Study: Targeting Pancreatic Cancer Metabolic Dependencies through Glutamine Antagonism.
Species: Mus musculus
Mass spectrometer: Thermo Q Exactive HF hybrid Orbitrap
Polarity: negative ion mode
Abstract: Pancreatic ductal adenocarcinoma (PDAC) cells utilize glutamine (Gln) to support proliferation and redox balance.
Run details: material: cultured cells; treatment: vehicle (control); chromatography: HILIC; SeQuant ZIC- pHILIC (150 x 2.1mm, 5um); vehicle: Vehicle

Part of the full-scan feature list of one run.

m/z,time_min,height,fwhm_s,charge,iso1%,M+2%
138.0181,0.15,4.8e4,10,-,-,-
197.1173,0.15,4.6e4,8,-,-,-
78.0859,0.15,4.5e4,11,-,-,-
209.1174,0.15,4.3e4,14,-,-,-
141.0544,0.15,4.2e4,7,-,-,-
78.0871,0.15,4.2e4,9,-,-,-
123.0075,0.15,4.0e4,11,-,-,-
145.0855,0.15,4.0e4,11,-,-,-
110.0710,0.15,3.9e4,7,-,-,-
165.0656,0.15,3.9e4,8,-,-,-
109.0282,0.15,3.8e4,9,-,-,-
251.2007,0.15,3.8e4,8,-,-,-
141.0181,0.15,3.7e4,14,-,-,-
78.0979,0.15,3.2e4,6,-,-,-
118.0497,0.15,2.9e4,12,-,-,-
78.0458,0.15,2.9e4,7,-,-,-
211.1330,0.15,2.8e4,14,-,-,-
112.9982,0.15,2.5e4,14,-,-,-
78.0849,0.15,2.5e4,11,-,-,-
122.0017,0.17,1.2e5,10,-,-,-
114.0547,0.17,8.1e4,12,-,-,-
223.0275,0.17,7.5e4,9,-,-,-
121.9801,0.17,7.5e4,7,-,-,-
78.0920,0.17,6.8e4,8,-,-,-
205.1587,0.17,6.7e4,12,-,-,-
121.0396,0.17,6.7e4,8,-,-,-
78.0696,0.17,6.0e4,8,-,-,-
78.0815,0.17,5.5e4,12,-,-,-
192.1025,0.17,4.2e4,11,-,-,-
297.0464,0.17,3.9e4,12,-,-,-
247.1694,0.17,3.9e4,12,-,-,-
78.0928,0.17,3.6e4,15,-,-,-
272.0175,0.17,3.0e4,9,-,-,-
101.0410,0.17,2.8e4,11,-,-,-
219.2332,0.17,2.6e4,15,-,-,-
156.0652,0.17,2.6e4,15,-,-,-
91.0049,0.20,8.7e4,14,-,-,-
72.0080,0.20,6.9e4,17,-,-,-
151.0396,0.20,6.2e4,15,-,-,-
78.0702,0.20,5.7e4,11,-,-,-
220.1460,0.20,5.2e4,23,-,-,-
89.0415,0.20,4.8e4,34,-,-,-
148.0393,0.20,2.7e4,11,-,-,-
264.1596,0.20,2.5e4,10,-,-,-
235.1693,0.24,9.5e4,18,-,-,-
122.0043,0.24,5.6e4,14,-,-,-
127.9825,0.24,4.9e4,11,-,-,-
82.0286,0.24,4.7e4,12,-,-,-
121.9815,0.24,4.4e4,11,-,-,-
163.1119,0.24,4.2e4,14,-,-,-
78.0941,0.24,3.6e4,7,-,-,-
81.0446,0.24,2.9e4,11,-,-,-
132.0554,0.26,9.9e4,5,-,-,-
134.0346,0.26,3.5e4,12,-,-,-
120.0555,0.26,3.2e4,8,-,-,-
118.0398,0.26,2.9e4,15,-,-,-
122.0349,0.26,2.9e4,10,-,-,-
169.0973,0.31,1.4e5,76,-,-,-
122.0246,0.35,5.8e4,10,-,-,-
122.0023,0.44,4.8e4,25,-,-,-
92.0241,0.46,1.3e5,5,-,-,-
132.0556,0.46,1.2e5,7,-,-,-
83.0239,0.46,1.2e5,5,-,-,-
91.0287,0.46,1.1e5,5,-,-,-
121.0507,0.46,8.7e4,8,-,-,-
145.0508,0.46,8.2e4,8,-,-,-
82.0399,0.46,6.9e4,5,-,-,-
81.0446,0.46,5.8e4,5,-,-,-
163.0614,0.46,4.6e4,7,-,-,-
148.0506,0.46,4.2e4,5,-,-,-
122.0348,0.46,3.4e4,5,-,-,-
136.0505,0.46,3.2e4,8,-,-,-
186.0771,0.46,3.0e4,8,-,-,-
171.0658,0.46,2.7e4,15,-,-,-
134.8642,0.51,3.5e4,25,-,-,-
125.8987,0.53,1.5e5,37,-,-,-
214.8319,0.55,7.4e4,114,-,-,-
122.0003,0.55,3.2e4,9,-,-,-
139.0058,0.57,9.8e4,23,-,-,-
127.9826,0.64,5.7e4,5,-,-,-
122.0236,0.64,3.4e4,5,-,-,-
232.9238,0.66,2.8e4,103,-,-,-
107.0350,0.73,1.5e5,5,-,-,-
111.0187,0.79,6.1e4,25,-,-,-
132.0555,0.79,2.8e4,9,-,-,-
139.0058,0.82,1.1e5,12,-,-,-
128.0356,0.84,4.8e4,13,-,-,-
94.9965,0.84,4.1e4,11,-,-,-
122.0010,0.84,3.0e4,16,-,-,-
114.9005,0.84,2.5e4,66,-,-,-
154.9463,0.88,1.1e5,40,-,-,-
166.0149,0.88,7.2e4,32,-,-,-
127.9830,0.88,5.7e4,39,-,-,-
91.0051,0.88,4.2e4,23,-,-,-
94.9626,0.88,4.1e4,23,-,-,-
93.0175,0.88,3.9e4,5,-,-,-
139.0058,0.91,9.6e4,12,-,-,-
122.0216,0.91,2.6e4,9,-,-,-
166.0140,1.02,7.1e4,16,-,-,-
107.0350,1.04,6.8e4,7,-,-,-
127.9822,1.04,5.5e4,16,-,-,-
134.8642,1.04,2.8e4,32,-,-,-
166.0915,1.06,7.4e4,16,-,-,-
121.9972,1.06,2.5e4,8,-,-,-
91.0364,1.08,4.4e4,16,-,-,-
93.0175,1.08,3.8e4,5,-,-,-
329.2871,1.11,4.7e4,127,-,-,-
180.0326,1.17,3.3e4,65,-,-,-
121.9973,1.17,2.9e4,11,-,-,-
94.9964,1.20,4.1e4,11,-,-,-
91.0369,1.20,4.1e4,11,-,-,-
212.8338,1.22,7.0e4,117,-,-,-
166.0150,1.24,7.5e4,15,-,-,-
127.9830,1.24,5.9e4,13,-,-,-
91.0052,1.24,4.2e4,20,-,-,-
128.0357,1.26,5.1e4,11,-,-,-
134.8641,1.26,2.6e4,19,-,-,-
139.0058,1.31,1.2e5,17,-,-,-
206.0460,1.31,1.1e5,122,-,-,-
215.8368,1.31,7.0e4,119,-,-,-
121.9981,1.31,3.1e4,12,-,-,-
317.0527,1.33,2.6e4,113,-,-,-
166.0917,1.35,7.3e4,8,-,-,-
149.0459,1.35,2.6e4,11,-,-,-
207.8292,1.38,3.0e4,102,-,-,-
318.9483,1.40,3.1e4,93,-,-,-
166.0923,1.42,7.0e4,7,-,-,-
166.0138,1.44,7.0e4,19,-,-,-
127.9822,1.44,5.6e4,10,-,-,-
198.8641,1.47,2.7e4,109,-,-,-
128.0349,1.49,5.3e4,82,-,-,-
82.9529,1.52,2.7e4,123,-,-,-
91.0370,1.54,3.6e4,14,-,-,-
154.9463,1.56,1.3e5,67,-,-,-
217.8350,1.56,2.9e4,120,-,-,-
94.9626,1.61,4.5e4,12,-,-,-
107.0350,1.63,6.6e4,7,-,-,-
121.9946,1.63,2.8e4,21,-,-,-
169.0973,1.65,1.5e5,46,1,5,-
134.8638,1.67,2.8e4,19,-,-,-
166.0134,1.70,4.0e4,9,-,-,-
94.9960,1.72,4.2e4,9,-,-,-
170.0198,1.74,1.7e5,110,-,-,-
167.0567,1.74,1.4e5,102,-,-,-
139.0058,1.74,1.1e5,30,-,-,-
79.9562,1.74,2.6e4,16,-,-,-
94.9964,1.78,4.1e4,9,-,-,-
94.9630,1.78,3.7e4,9,-,-,-
339.0968,1.78,3.4e4,99,-,-,-
91.0370,1.78,3.3e4,11,-,-,-
127.9830,1.85,6.3e4,24,-,-,-
106.0398,1.89,1.7e5,5,-,-,-
203.8335,1.89,1.0e5,87,-,-,-
279.0086,1.89,4.9e4,98,-,-,-
107.0349,1.89,4.4e4,5,-,-,-
93.0176,1.89,3.7e4,50,-,-,-
121.9975,1.89,2.5e4,12,-,-,-
166.0912,1.92,6.9e4,24,-,-,-
127.9821,1.94,5.6e4,8,-,-,-
166.0135,1.96,5.2e4,16,-,-,-
225.9077,1.98,4.0e4,100,-,-,-
166.0923,2.01,7.9e4,11,-,-,-
157.1223,2.01,7.4e4,15,-,-,-
128.0352,2.01,6.0e4,30,-,-,-
355.0967,2.01,4.0e4,121,-,-,-
168.0492,2.03,1.2e5,108,-,-,-
377.1409,2.03,4.6e4,118,-,-,-
205.8315,2.05,1.0e5,104,-,-,-
93.0175,2.05,4.1e4,65,-,-,-
227.9055,2.07,2.6e4,82,-,-,-
111.0189,2.07,2.5e4,13,-,-,-
166.0149,2.09,7.8e4,37,-,-,-
134.8640,2.14,8.2e4,7,-,-,-
132.8666,2.16,1.4e5,7,-,-,-
120.9952,2.16,6.3e4,48,-,-,-
224.8025,2.16,3.7e4,57,-,-,-
127.8960,2.18,5.9e4,11,-,-,-
226.8006,2.18,2.9e4,6,-,-,-
810.5271,2.21,6.0e4,25,1,52,-
581.3698,2.21,3.9e4,9,2,80,-
567.3540,2.21,3.8e4,15,-,-,-
837.5397,2.21,2.4e4,11,-,-,-
106.0397,2.24,1.3e5,20,-,-,-
107.0349,2.24,5.8e4,7,-,-,-
379.7523,2.26,1.7e5,15,2,45,-
449.2482,2.26,1.6e5,13,2,36,-
392.7596,2.26,1.4e5,16,-,-,-
758.4950,2.26,9.8e4,28,1,39,-
462.2559,2.26,7.1e4,13,2,62,-
463.2879,2.26,5.1e4,13,-,-,-
121.9893,2.26,4.9e4,45,-,-,-
812.5416,2.26,4.2e4,25,1,57,-
485.3621,2.26,3.1e4,17,-,-,-
448.2412,2.26,2.7e4,11,-,-,-
365.7372,2.26,2.5e4,11,-,-,-
771.5155,2.30,1.7e5,15,1,50,-
499.3778,2.30,1.6e5,17,1,34,-
857.5152,2.30,1.2e5,17,1,52,-
799.5473,2.30,1.1e5,17,1,51,-
719.4846,2.30,1.0e5,15,1,44,23
121.9914,2.30,9.6e4,33,-,-,-
797.5311,2.30,8.2e4,15,1,44,-
909.5462,2.30,6.6e4,26,1,60,-
871.5664,2.30,6.2e4,22,-,-,-
793.5008,2.30,5.3e4,15,1,49,-
332.1731,2.30,4.7e4,13,-,-,-
717.4688,2.30,4.6e4,17,1,48,-
743.4842,2.30,4.6e4,13,1,57,-
795.5152,2.30,4.5e4,15,1,54,-
881.5156,2.30,3.8e4,11,-,-,-
378.7440,2.30,3.6e4,19,-,-,-
580.3623,2.30,3.6e4,11,2,51,-
769.4996,2.30,3.6e4,13,-,-,-
907.5316,2.30,3.4e4,15,-,-,-
481.2989,2.30,3.3e4,11,-,-,-
701.5093,2.30,3.2e4,23,-,-,-
871.5313,2.30,2.9e4,10,-,-,-
876.5646,2.30,2.7e4,9,-,-,-
865.4994,2.30,2.7e4,13,-,-,-
386.7596,2.30,2.5e4,12,-,-,-
911.5625,2.32,1.2e5,22,1,52,-
393.3727,2.32,1.2e5,14,-,-,-
890.5806,2.32,1.2e5,32,-,-,-
473.2807,2.32,1.2e5,14,1,33,-
913.5776,2.32,1.0e5,28,1,51,-
732.4797,2.32,7.7e4,20,1,46,-
697.2891,2.32,7.5e4,16,1,46,-
869.5512,2.32,7.0e4,22,1,55,-
391.3573,2.32,4.3e4,18,-,-,-
807.4985,2.32,4.0e4,19,-,-,-
848.5697,2.32,3.8e4,22,-,-,-
167.0366,2.32,3.8e4,14,-,-,-
805.4842,2.32,3.5e4,15,-,-,-
149.0083,2.36,1.2e5,18,-,-,-
363.3259,2.36,1.1e5,14,-,-,-
297.0464,2.36,9.7e4,20,-,-,-
78.0873,2.36,9.2e4,20,-,-,-
485.0672,2.36,8.7e4,14,-,-,-
224.0272,2.36,8.4e4,14,-,-,-
801.5631,2.36,8.0e4,20,1,67,-
393.2616,2.36,7.6e4,22,-,-,-
417.2094,2.36,7.3e4,27,-,-,-
241.0558,2.36,7.2e4,16,-,-,-
240.0586,2.36,6.9e4,23,-,-,-
166.0395,2.36,6.8e4,18,-,-,-
329.0460,2.36,5.9e4,33,-,-,-
395.3881,2.36,5.5e4,27,-,-,-
873.5468,2.36,5.2e4,24,1,53,-
814.5567,2.36,5.2e4,35,-,-,-
849.6019,2.36,4.8e4,55,-,-,-
903.5565,2.36,3.9e4,11,-,-,-
808.5949,2.36,3.9e4,20,-,-,-
353.3418,2.36,3.5e4,9,-,-,-
767.5406,2.36,2.9e4,21,-,-,-
804.5368,2.36,2.6e4,19,-,-,-
121.9930,2.39,1.4e5,12,-,-,-
121.9702,2.39,1.1e5,8,-,-,-
369.3363,2.39,6.1e4,20,-,-,-
91.0364,2.39,5.6e4,28,-,-,-
225.0243,2.39,5.6e4,22,-,-,-
309.3770,2.39,5.1e4,27,-,-,-
314.0772,2.39,3.9e4,18,-,-,-
267.2688,2.39,3.8e4,22,-,-,-
417.2400,2.39,3.3e4,34,-,-,-
315.0745,2.39,2.9e4,10,-,-,-
506.4560,2.39,2.8e4,10,-,-,-
335.2949,2.43,1.7e5,21,1,26,-
699.4936,2.43,9.5e4,34,1,41,-
698.5548,2.43,8.6e4,23,1,42,-
309.2216,2.43,7.7e4,29,-,-,-
121.9973,2.43,7.6e4,14,-,-,-
339.2896,2.43,6.2e4,35,-,-,-
844.5682,2.43,6.1e4,36,-,-,-
673.4787,2.43,5.5e4,47,1,53,-
645.4481,2.43,5.3e4,21,-,-,-
874.6140,2.43,4.6e4,20,-,-,-
122.0086,2.43,4.5e4,34,-,-,-
714.5062,2.43,3.9e4,21,-,-,-
873.5816,2.43,3.6e4,28,-,-,-
648.6228,2.43,3.2e4,20,-,-,-
697.4788,2.43,3.1e4,14,-,-,-
746.5333,2.43,2.9e4,14,-,-,-
78.0645,2.46,1.4e5,14,-,-,-
764.5030,2.46,1.0e5,31,1,56,-
804.5728,2.46,1.0e5,60,1,61,-
790.5482,2.46,9.2e4,40,1,28,-
293.2476,2.46,8.4e4,30,-,-,-
508.4713,2.46,8.1e4,21,-,-,-
329.3050,2.46,7.9e4,33,-,-,-
419.2555,2.46,6.0e4,31,-,-,-
522.4873,2.46,5.6e4,22,-,-,-
78.0612,2.46,5.5e4,21,-,-,-
381.3155,2.46,5.3e4,24,-,-,-
112.9843,2.46,4.9e4,27,-,-,-
743.5403,2.46,4.7e4,18,-,-,-
305.3445,2.46,4.6e4,30,-,-,-
265.2532,2.46,4.6e4,32,-,-,-
399.3252,2.46,4.0e4,10,-,-,-
355.3210,2.46,3.8e4,25,-,-,-
353.2147,2.46,3.4e4,12,-,-,-
616.4691,2.46,3.3e4,17,-,-,-
121.9760,2.46,3.2e4,19,-,-,-
834.6198,2.46,2.7e4,21,-,-,-
157.0496,2.46,2.6e4,25,-,-,-
509.2867,2.50,1.6e5,32,-,-,-
282.1649,2.50,1.4e5,21,-,-,-
325.2736,2.50,1.2e5,26,-,-,-
763.5576,2.50,1.2e5,39,1,61,-
122.0154,2.50,1.2e5,19,-,-,-
778.5566,2.50,1.1e5,64,1,71,-
807.5919,2.50,1.1e5,46,-,-,-
78.0875,2.50,1.1e5,14,-,-,-
301.5037,2.50,1.0e5,14,-,-,-
78.0757,2.50,1.0e5,19,-,-,-
618.5802,2.50,9.9e4,36,1,47,-
284.1796,2.50,8.7e4,23,-,-,-
311.0680,2.50,8.4e4,21,-,-,-
319.2633,2.50,7.7e4,27,-,-,-
766.5374,2.50,7.4e4,34,-,-,-
325.0772,2.50,6.7e4,19,-,-,-
847.5661,2.50,6.5e4,28,-,-,-
672.4677,2.50,5.6e4,20,-,-,-
325.2895,2.50,5.5e4,24,-,-,-
726.5411,2.50,5.3e4,36,-,-,-
387.3108,2.50,5.3e4,30,-,-,-
122.0040,2.50,5.3e4,31,-,-,-
374.1128,2.50,4.6e4,17,-,-,-
307.1657,2.50,4.5e4,14,-,-,-
830.5892,2.50,4.4e4,46,-,-,-
323.2949,2.50,4.4e4,14,-,-,-
373.2948,2.50,4.0e4,21,-,-,-
816.5362,2.50,3.1e4,20,-,-,-
78.0659,2.53,1.5e5,10,-,-,-
78.0761,2.53,1.4e5,10,-,-,-
309.1737,2.53,1.1e5,10,-,-,-
291.1988,2.53,1.1e5,19,-,-,-
249.1489,2.53,1.1e5,19,-,-,-
307.1578,2.53,1.0e5,14,-,-,-
250.1438,2.53,1.0e5,19,-,-,-
239.2370,2.53,9.4e4,34,-,-,-
353.1993,2.53,9.0e4,16,-,-,-
314.2776,2.53,7.5e4,19,-,-,-
327.2896,2.53,7.4e4,27,-,-,-
764.5225,2.53,6.9e4,32,-,-,-
538.5193,2.53,6.4e4,27,-,-,-
78.0782,2.53,6.4e4,19,-,-,-
183.0104,2.53,6.1e4,21,-,-,-
418.3608,2.53,6.1e4,32,-,-,-
78.0897,2.53,6.0e4,30,-,-,-
78.0683,2.53,5.8e4,24,-,-,-
305.1517,2.53,5.2e4,17,-,-,-
265.0694,2.53,4.9e4,12,-,-,-
620.5961,2.53,4.8e4,14,-,-,-
321.2189,2.53,4.8e4,17,-,-,-
371.3521,2.53,4.7e4,16,-,-,-
738.5061,2.53,4.6e4,41,-,-,-
487.7969,2.53,4.3e4,38,-,-,-
698.5120,2.53,2.8e4,14,-,-,-
806.5520,2.53,2.6e4,23,-,-,-
78.0876,2.56,1.6e5,12,-,-,-
647.6150,2.56,1.3e5,46,-,-,-
790.5208,2.56,1.3e5,32,1,50,-
848.5969,2.56,1.2e5,61,-,-,-
329.2686,2.56,1.1e5,27,-,-,-
306.1784,2.56,1.1e5,22,-,-,-
319.2265,2.56,9.1e4,22,-,-,-
319.1903,2.56,7.4e4,20,-,-,-
305.2147,2.56,7.0e4,21,-,-,-
78.0814,2.56,6.0e4,25,-,-,-
334.2823,2.56,5.7e4,25,-,-,-
324.9927,2.56,5.5e4,17,-,-,-
311.2654,2.56,5.1e4,11,-,-,-
78.0659,2.56,4.6e4,25,-,-,-
488.1523,2.56,4.6e4,26,-,-,-
323.1675,2.56,4.5e4,23,-,-,-
328.1827,2.56,4.2e4,10,-,-,-
301.2164,2.59,1.6e5,25,-,-,-
255.0875,2.59,1.3e5,23,2,37,-
390.3295,2.59,1.2e5,30,-,-,-
122.0181,2.59,1.2e5,12,-,-,-
314.0289,2.59,1.1e5,17,-,-,-
291.2322,2.59,1.0e5,15,-,-,-
91.0385,2.59,9.7e4,23,-,-,-
311.2684,2.59,9.2e4,21,-,-,-
78.0798,2.59,8.1e4,26,-,-,-
78.0771,2.59,8.0e4,38,-,-,-
303.3273,2.59,7.5e4,28,-,-,-
716.5210,2.59,7.4e4,61,-,-,-
279.1630,2.59,7.1e4,14,-,-,-
121.9989,2.59,7.0e4,21,-,-,-
78.0889,2.59,6.9e4,21,-,-,-
78.0676,2.59,6.5e4,19,-,-,-
121.9498,2.59,6.4e4,26,-,-,-
317.2959,2.59,6.2e4,31,-,-,-
311.2858,2.59,6.2e4,21,-,-,-
78.0832,2.59,6.0e4,31,-,-,-
296.2668,2.59,5.8e4,32,-,-,-
265.2254,2.59,5.6e4,9,-,-,-
315.3908,2.59,5.3e4,36,-,-,-
309.1525,2.59,5.1e4,17,-,-,-
